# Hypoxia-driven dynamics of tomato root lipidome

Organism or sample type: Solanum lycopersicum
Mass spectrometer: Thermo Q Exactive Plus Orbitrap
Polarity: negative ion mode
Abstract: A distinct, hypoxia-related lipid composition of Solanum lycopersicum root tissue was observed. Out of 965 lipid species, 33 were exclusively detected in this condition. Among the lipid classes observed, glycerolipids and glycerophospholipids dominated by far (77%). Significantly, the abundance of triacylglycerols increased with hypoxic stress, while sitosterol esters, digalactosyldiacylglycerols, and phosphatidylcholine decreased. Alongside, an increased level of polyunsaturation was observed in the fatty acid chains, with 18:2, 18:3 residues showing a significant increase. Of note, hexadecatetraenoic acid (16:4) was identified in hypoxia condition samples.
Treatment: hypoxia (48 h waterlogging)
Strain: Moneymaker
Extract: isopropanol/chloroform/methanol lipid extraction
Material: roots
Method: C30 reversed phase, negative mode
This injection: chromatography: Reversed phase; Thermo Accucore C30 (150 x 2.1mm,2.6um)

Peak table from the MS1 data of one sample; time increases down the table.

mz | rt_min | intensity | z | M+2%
299.0958 | 2.87 | 1.5e5 | - | -
112.9979 | 2.89 | 5.5e4 | - | -
344.0934 | 2.92 | 2.1e5 | 1 | -
666.0606 | 2.92 | 1.3e5 | 1 | -
193.9309 | 2.92 | 7.2e4 | - | -
115.9593 | 2.95 | 1.8e5 | - | -
115.9152 | 2.95 | 1.8e5 | - | -
433.2362 | 2.95 | 9.6e4 | - | -
299.2594 | 2.95 | 6.8e4 | - | -
132.9717 | 2.95 | 5.6e4 | - | -
102.9401 | 2.97 | 6.0e4 | - | -
585.3048 | 2.97 | 5.5e4 | - | -
163.9209 | 3.00 | 9.2e4 | - | -
183.8553 | 3.00 | 7.4e4 | - | -
144.9282 | 3.03 | 1.3e5 | - | -
241.9135 | 3.03 | 1.2e5 | - | -
144.8671 | 3.03 | 9.8e4 | - | -
305.8967 | 3.03 | 8.7e4 | - | -
116.8872 | 3.03 | 8.0e4 | - | -
219.1751 | 3.05 | 6.6e4 | - | -
287.9037 | 3.08 | 1.3e5 | 1 | -
401.8809 | 3.08 | 1.0e5 | - | -
129.9351 | 3.08 | 9.4e4 | - | -
193.9308 | 3.08 | 8.0e4 | - | -
112.9886 | 3.11 | 7.3e4 | - | -
566.3466 | 3.13 | 1.4e5 | - | -
513.3326 | 3.13 | 6.9e4 | - | -
134.9206 | 3.16 | 2.8e5 | - | -
117.9239 | 3.16 | 2.7e5 | - | -
381.2318 | 3.16 | 8.5e4 | - | -
193.9309 | 3.16 | 8.3e4 | - | -
558.1022 | 3.21 | 8.6e4 | - | -
527.3485 | 3.21 | 6.9e4 | - | -
158.9088 | 3.21 | 6.2e4 | - | -
112.9881 | 3.24 | 8.5e4 | - | -
130.9277 | 3.26 | 4.5e5 | - | -
112.9810 | 3.26 | 7.1e4 | - | -
115.9153 | 3.29 | 1.7e5 | - | -
257.2123 | 3.29 | 1.2e5 | - | -
432.2968 | 3.29 | 5.6e4 | - | -
116.9237 | 3.32 | 1.1e5 | - | -
132.9275 | 3.34 | 7.1e4 | - | -
158.9105 | 3.34 | 6.0e4 | - | -
444.1248 | 3.37 | 3.7e5 | 1 | 11
572.3842 | 3.37 | 2.1e5 | - | -
115.9235 | 3.37 | 1.8e5 | - | -
226.9781 | 3.37 | 1.6e5 | - | -
473.2829 | 3.37 | 1.4e5 | - | -
112.9884 | 3.37 | 9.3e4 | - | -
158.9816 | 3.37 | 7.5e4 | - | -
609.2722 | 3.37 | 6.5e4 | - | -
115.9597 | 3.40 | 1.7e5 | - | -
299.2018 | 3.40 | 1.6e5 | 1 | -
399.1270 | 3.40 | 1.5e5 | 1 | -
428.1297 | 3.40 | 7.8e4 | - | -
193.9309 | 3.40 | 7.8e4 | - | -
345.2073 | 3.40 | 6.5e4 | - | -
159.0390 | 3.40 | 5.9e4 | - | -
130.9278 | 3.42 | 4.9e5 | - | -
115.9150 | 3.42 | 1.9e5 | - | -
112.9803 | 3.42 | 9.1e4 | - | -
478.2943 | 3.45 | 9.9e4 | - | -
219.2830 | 3.48 | 1.3e5 | - | -
425.2581 | 3.48 | 1.0e5 | - | -
409.2355 | 3.48 | 7.2e4 | - | -
101.0230 | 3.48 | 6.1e4 | - | -
295.2280 | 3.50 | 4.4e5 | 1 | -
484.3318 | 3.50 | 3.9e5 | - | -
144.9796 | 3.50 | 1.2e5 | - | -
116.9678 | 3.50 | 1.0e5 | - | -
301.9041 | 3.53 | 1.6e5 | - | -
219.1662 | 3.53 | 1.5e5 | - | -
321.2107 | 3.56 | 6.2e5 | 1 | -
251.0409 | 3.56 | 1.1e5 | - | -
176.9125 | 3.56 | 7.2e4 | - | -
219.0689 | 3.58 | 2.0e5 | 1 | -
244.8486 | 3.61 | 2.3e5 | - | -
219.1639 | 3.61 | 2.2e5 | - | -
524.2997 | 3.61 | 1.3e5 | 1 | -
245.8488 | 3.61 | 7.8e4 | - | -
329.8462 | 3.61 | 5.8e4 | - | -
557.3589 | 3.64 | 2.9e5 | 1 | -
329.1332 | 3.64 | 6.9e4 | - | -
537.3279 | 3.64 | 6.8e4 | - | -
320.0786 | 3.64 | 6.4e4 | - | -
580.3622 | 3.64 | 5.7e4 | - | -
179.8915 | 3.66 | 1.4e5 | - | -
135.8936 | 3.69 | 1.9e5 | - | -
257.9086 | 3.71 | 3.7e5 | - | -
293.1761 | 3.71 | 3.6e5 | - | -
371.8860 | 3.71 | 1.6e5 | 1 | -
144.8669 | 3.71 | 9.4e4 | - | -
289.8466 | 3.71 | 8.6e4 | - | -
293.8699 | 3.74 | 3.0e5 | 1 | 36
163.8964 | 3.74 | 1.5e5 | - | -
144.9283 | 3.74 | 1.3e5 | - | -
197.8074 | 3.74 | 1.1e5 | - | -
234.8197 | 3.74 | 9.9e4 | - | -
319.8173 | 3.74 | 9.7e4 | - | -
277.8749 | 3.74 | 9.2e4 | 1 | -
321.8143 | 3.74 | 9.1e4 | - | -
195.8103 | 3.74 | 9.1e4 | - | -
199.8045 | 3.74 | 7.5e4 | - | -
443.8234 | 3.74 | 6.5e4 | - | -
205.8393 | 3.74 | 5.8e4 | - | -
197.8559 | 3.77 | 2.1e5 | - | -
214.9088 | 3.77 | 8.4e4 | - | -
213.9182 | 3.79 | 2.2e5 | - | -
299.7765 | 3.79 | 1.5e5 | - | -
112.9801 | 3.79 | 6.6e4 | - | -
135.9013 | 3.79 | 6.5e4 | - | -
100.9245 | 3.85 | 5.9e5 | - | -
466.2940 | 3.85 | 5.5e5 | 1 | -
144.9163 | 3.87 | 1.3e5 | - | -
214.8589 | 3.87 | 7.2e4 | - | -
200.8511 | 3.90 | 4.5e5 | - | -
277.8995 | 3.90 | 6.0e4 | - | -
335.9124 | 3.93 | 8.8e4 | - | -
117.9239 | 3.95 | 2.4e5 | - | -
115.9235 | 3.98 | 2.0e5 | - | -
201.8489 | 3.98 | 1.2e5 | - | -
358.8262 | 3.98 | 7.8e4 | 1 | -
144.8667 | 4.00 | 1.0e5 | - | -
116.9691 | 4.00 | 7.6e4 | - | -
158.9808 | 4.03 | 7.4e4 | - | -
132.9271 | 4.06 | 6.8e4 | - | -
100.9246 | 4.08 | 6.5e5 | - | -
117.9238 | 4.08 | 2.4e5 | - | -
339.2331 | 4.08 | 2.4e5 | 1 | -
158.9675 | 4.08 | 1.0e5 | - | -
112.9800 | 4.08 | 8.8e4 | - | -
116.9238 | 4.11 | 1.5e5 | - | -
293.2126 | 4.11 | 1.4e5 | 1 | -
393.1379 | 4.11 | 1.3e5 | 1 | -
145.0397 | 4.11 | 5.9e4 | - | -
112.9978 | 4.11 | 5.7e4 | - | -
412.1119 | 4.11 | 5.6e4 | - | -
100.9286 | 4.11 | 5.5e4 | - | -
296.0323 | 4.14 | 5.7e4 | - | -
130.9278 | 4.16 | 4.3e5 | - | -
438.1353 | 4.16 | 2.1e5 | 1 | -
144.9167 | 4.16 | 1.3e5 | - | -
112.9801 | 4.16 | 1.1e5 | - | -
132.9171 | 4.16 | 5.9e4 | - | -
193.9310 | 4.22 | 8.5e4 | - | -
115.8792 | 4.24 | 1.8e5 | - | -
112.9453 | 4.24 | 1.0e5 | - | -
158.9090 | 4.24 | 1.0e5 | - | -
116.9230 | 4.24 | 7.7e4 | - | -
159.0378 | 4.24 | 6.4e4 | - | -
226.9781 | 4.30 | 2.0e5 | - | -
115.9151 | 4.30 | 2.0e5 | - | -
113.0232 | 4.30 | 2.0e5 | - | -
112.9811 | 4.30 | 9.6e4 | - | -
406.1455 | 4.30 | 9.1e4 | - | -
375.1484 | 4.30 | 7.4e4 | - | -
536.1178 | 4.32 | 2.9e5 | 1 | 12
115.9604 | 4.32 | 1.8e5 | - | -
159.0399 | 4.32 | 1.2e5 | - | -
420.1460 | 4.32 | 1.1e5 | - | -
490.1281 | 4.32 | 7.0e4 | - | -
277.2175 | 4.35 | 4.7e5 | 1 | -
115.9156 | 4.35 | 2.1e5 | - | -
323.2230 | 4.35 | 1.5e5 | 1 | -
158.9683 | 4.35 | 1.5e5 | - | -
158.9108 | 4.35 | 1.0e5 | - | -
383.2596 | 4.35 | 7.8e4 | - | -
144.9587 | 4.35 | 7.8e4 | - | -
117.9239 | 4.38 | 2.9e5 | - | -
372.1248 | 4.38 | 2.5e5 | 1 | -
327.1271 | 4.38 | 1.9e5 | - | -
158.9818 | 4.38 | 1.2e5 | - | -
317.2335 | 4.38 | 6.3e4 | - | -
132.9729 | 4.38 | 5.6e4 | - | -
123.0076 | 4.40 | 5.9e4 | - | -
115.8785 | 4.43 | 1.7e5 | - | -
241.9135 | 4.51 | 7.0e4 | - | -
115.9150 | 4.53 | 1.8e5 | - | -
148.9380 | 4.53 | 1.4e5 | - | -
179.8915 | 4.53 | 1.2e5 | - | -
113.0232 | 4.56 | 1.7e5 | - | -
144.9790 | 4.56 | 1.1e5 | - | -
737.3973 | 4.59 | 1.1e5 | 1 | -
486.1022 | 4.59 | 6.1e4 | - | -
415.8815 | 4.64 | 1.4e5 | - | -
471.3807 | 4.64 | 5.5e4 | - | -
418.8764 | 4.66 | 3.2e5 | - | -
115.9591 | 4.66 | 1.6e5 | - | -
116.9227 | 4.72 | 1.0e5 | - | -
218.8489 | 4.72 | 5.6e4 | - | -
130.9278 | 4.74 | 4.4e5 | - | -
371.8861 | 4.74 | 1.7e5 | - | -
119.9307 | 4.75 | 1.3e5 | - | -
297.2437 | 4.75 | 1.3e5 | 1 | -
144.9165 | 4.75 | 1.2e5 | - | -
158.9676 | 4.75 | 6.7e4 | - | -
115.8795 | 4.77 | 1.8e5 | - | -
144.8666 | 4.77 | 1.0e5 | - | -
116.8869 | 4.77 | 8.8e4 | - | -
112.9461 | 4.77 | 7.1e4 | - | -
